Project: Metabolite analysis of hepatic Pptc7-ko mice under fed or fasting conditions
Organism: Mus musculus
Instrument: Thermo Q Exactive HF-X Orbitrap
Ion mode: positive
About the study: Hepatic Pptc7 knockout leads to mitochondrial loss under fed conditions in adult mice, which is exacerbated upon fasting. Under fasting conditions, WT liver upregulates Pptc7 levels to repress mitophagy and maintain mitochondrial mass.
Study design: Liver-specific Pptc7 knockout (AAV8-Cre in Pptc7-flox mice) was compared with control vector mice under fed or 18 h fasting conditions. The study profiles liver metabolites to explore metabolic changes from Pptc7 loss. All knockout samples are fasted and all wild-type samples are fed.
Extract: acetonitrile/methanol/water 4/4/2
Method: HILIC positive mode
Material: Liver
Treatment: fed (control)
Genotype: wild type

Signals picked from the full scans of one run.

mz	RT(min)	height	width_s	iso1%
131.1623	3.67	3.0e6	36	-
200.2007	3.68	7.2e5	20	-
258.2787	3.69	3.2e6	17	17
146.0996	3.69	2.3e6	26	9
104.1073	3.69	1.6e6	9	-
152.0704	3.70	5.1e5	29	-
645.2393	3.74	4.9e5	43	-
793.6070	3.74	3.9e5	23	38
94.0654	3.74	8.6e5	6	-
216.1957	3.74	6.2e5	14	-
107.9670	3.79	2.5e6	22	-
118.0652	3.79	1.7e6	5	-
94.0654	3.79	1.1e6	2	-
362.8987	3.79	3.4e5	28	-
538.2801	3.80	3.6e6	61	28
560.2620	3.80	1.9e6	50	-
481.2803	3.80	1.3e6	39	-
792.6035	3.80	6.9e5	17	-
293.0738	3.80	5.9e5	17	-
202.1626	3.80	3.4e5	24	-
123.0553	3.82	2.2e6	6	-
271.0919	3.82	2.0e6	20	11
114.0914	3.82	1.5e6	24	-
242.2837	3.82	8.0e5	16	-
201.1594	3.83	2.8e6	24	-
112.0870	3.83	2.1e6	9	-
94.0654	3.83	1.2e6	3	-
139.0499	3.83	3.8e5	22	-
118.0651	3.85	1.9e6	4	9
86.0969	3.85	1.7e6	13	-
211.1099	3.85	5.5e5	16	-
77.0389	3.86	5.5e5	13	-
119.0603	3.88	2.8e6	9	-
212.3191	3.88	1.3e6	7	16
211.9144	3.88	8.3e5	4	-
486.2240	3.88	4.2e5	10	-
93.0574	3.88	3.7e5	7	-
195.0912	3.89	2.1e6	15	16
587.3694	3.89	1.2e6	15	62
226.0967	3.89	7.3e5	14	-
321.2023	3.89	3.7e5	9	-
139.9144	3.90	2.1e6	184	-
123.9407	3.90	1.9e6	197	-
86.0968	3.90	1.7e6	3	11
224.8919	3.90	4.8e5	132	-
81.9883	3.90	4.5e5	236	-
626.3212	3.92	9.8e5	15	44
402.3569	3.92	5.7e5	9	-
877.5718	3.92	4.9e5	13	-
183.1852	3.92	3.5e5	17	-
212.8766	3.93	1.1e6	3	-
211.3635	3.93	1.1e6	3	-
171.1853	3.93	7.1e5	10	-
277.9213	3.93	5.8e5	83	-
561.2652	3.93	5.3e5	52	-
293.8952	3.93	5.1e5	96	-
446.3984	3.93	4.4e5	16	41
147.0762	3.93	4.3e5	18	-
282.2785	3.93	4.1e5	23	-
440.3473	3.93	3.7e5	11	39
212.1738	3.93	3.6e5	4	-
228.1130	3.93	3.4e5	19	-
177.1053	3.94	8.0e5	22	-
132.0476	3.94	6.2e5	14	-
305.2252	3.94	4.8e5	11	-
576.2358	3.94	4.4e5	41	-
554.2537	3.94	4.3e5	71	40
229.1905	3.94	3.5e5	16	-
218.1746	3.95	5.2e5	20	-
211.9160	3.96	6.6e5	4	-
114.0915	3.97	1.5e6	35	9
212.3179	3.97	9.6e5	3	-
234.1143	3.98	1.2e6	12	13
107.9670	4.00	2.4e6	32	-
204.1957	4.01	3.5e5	14	-
214.2524	4.02	3.7e6	13	17
153.0405	4.04	7.5e5	24	-
232.1727	4.05	4.7e5	11	-
150.0758	4.07	3.9e5	20	-
272.1850	4.09	2.7e6	13	14
361.2334	4.09	2.0e6	10	18
153.1384	4.09	5.2e5	20	-
272.2942	4.09	5.1e5	27	18
256.2993	4.10	7.6e5	30	19
126.0662	4.10	6.4e5	23	-
231.2506	4.12	8.9e5	98	-
234.1882	4.16	3.6e6	10	12
892.6925	4.16	3.6e5	18	53
216.1413	4.17	1.8e6	10	12
129.0770	4.17	4.7e5	48	-
329.2791	4.18	2.7e6	13	18
186.1849	4.18	1.4e6	11	-
432.3829	4.18	4.3e5	18	27
216.2318	4.21	3.7e5	17	-
226.0817	4.22	7.3e5	26	-
263.1096	4.22	5.6e5	26	-
186.2213	4.23	7.3e5	15	-
88.0761	4.24	7.7e5	31	-
200.2005	4.26	2.4e6	12	-
118.0863	4.26	1.7e6	19	-
248.1675	4.26	7.0e5	11	20
233.9144	4.26	3.7e5	26	-
266.1060	4.26	3.5e5	10	-
170.1900	4.30	3.4e5	12	-
694.4946	4.32	6.2e5	28	47
200.1641	4.32	5.3e5	14	-
708.5105	4.34	1.2e6	26	49
721.5055	4.34	1.1e6	26	45
774.5319	4.34	7.7e5	27	56
201.1958	4.34	6.9e5	17	17
460.2684	4.34	5.3e5	28	-
169.1696	4.34	5.0e5	12	-
123.0553	4.35	2.4e6	138	-
192.1491	4.36	4.2e5	13	-
300.2890	4.36	2.1e6	10	20
104.1072	4.36	1.5e6	55	-
217.1906	4.36	5.9e5	17	-
112.0871	4.38	2.5e6	44	-
98.0716	4.39	6.2e5	9	-
400.3161	4.41	1.7e6	12	-
157.1697	4.42	1.5e6	11	10
74.0970	4.43	1.6e6	52	-
228.2318	4.45	7.4e5	13	19
401.3197	4.45	3.8e5	13	-
516.2982	4.46	1.0e6	61	31
345.2562	4.47	2.6e6	11	-
321.2021	4.47	1.5e6	11	16
129.7955	4.47	7.8e5	2	-
201.1593	4.49	3.1e6	34	-
228.2681	4.49	4.6e5	11	-
107.9670	4.50	2.0e6	4	-
74.0969	4.51	1.9e6	4	-
346.2597	4.51	5.6e5	10	-
130.0809	4.52	7.1e5	9	-
107.9670	4.53	2.1e6	15	-
130.0643	4.53	1.1e6	11	-
130.1865	4.53	5.9e5	13	-
182.1901	4.53	4.6e5	11	-
130.2383	4.53	3.9e5	9	-
202.1627	4.53	3.5e5	33	-
130.5233	4.54	1.4e6	3	-
129.7959	4.54	1.3e6	6	-
282.2785	4.54	6.0e5	11	-
171.1852	4.55	5.3e5	13	-
164.0563	4.55	4.5e5	13	-
505.4102	4.56	3.8e6	14	33
112.0506	4.56	3.2e6	5	-
544.3622	4.56	1.5e6	13	42
322.3056	4.56	1.3e6	8	15
132.0477	4.56	7.9e5	12	-
80.0499	4.56	6.9e5	16	-
277.1397	4.56	5.6e5	16	-
137.1070	4.56	4.7e5	70	-
246.2059	4.56	3.8e5	24	-
372.2307	4.56	3.8e5	5	-
172.0787	4.57	1.7e6	12	-
86.0969	4.57	1.6e6	51	-
339.2362	4.57	6.8e5	7	-
341.2340	4.57	6.1e5	9	29
74.0969	4.58	2.0e6	9	6
72.0812	4.58	3.6e5	9	-
130.5246	4.60	8.8e5	4	-
305.2250	4.64	1.0e6	13	-
200.2369	4.65	3.0e6	11	12
167.9215	4.65	4.5e5	22	-
124.8974	4.66	4.4e5	22	-
126.8953	4.73	4.6e5	20	-
290.2683	4.74	2.9e6	43	17
389.2823	4.74	5.5e5	10	-
270.3149	4.74	3.9e5	18	-
111.0555	4.77	5.0e5	105	-
165.9236	4.77	4.6e5	25	-
226.0748	4.82	6.6e5	12	-
256.1009	4.83	1.2e6	23	-
286.3098	4.83	1.0e6	14	-
348.3099	4.83	6.8e5	18	22
344.3151	4.83	3.7e5	14	-
175.1261	4.84	9.0e5	12	-
272.1850	4.84	5.8e5	18	-
277.0907	4.86	8.5e5	23	14
242.2838	4.86	3.8e5	18	-
112.1122	4.88	4.1e5	63	-
292.0608	4.89	2.0e6	22	-
427.2465	4.89	1.0e6	16	-
529.1852	4.89	9.0e5	16	-
317.1135	4.89	5.5e5	22	-
396.2848	4.89	3.5e5	12	-
172.2056	4.90	8.5e5	11	-
278.0829	4.90	4.0e5	23	-
189.1594	4.91	5.1e5	16	-
114.0663	4.92	4.2e6	136	-
360.2848	4.97	1.5e6	12	20
361.0644	4.97	9.2e5	19	-
446.0420	4.98	3.6e5	16	-
200.1641	4.99	2.7e6	16	-
316.2840	4.99	2.3e6	15	21
130.0862	5.00	1.3e6	84	-
317.1709	5.01	1.5e6	15	-
155.1540	5.01	5.3e5	19	-
156.1381	5.02	2.8e6	70	-
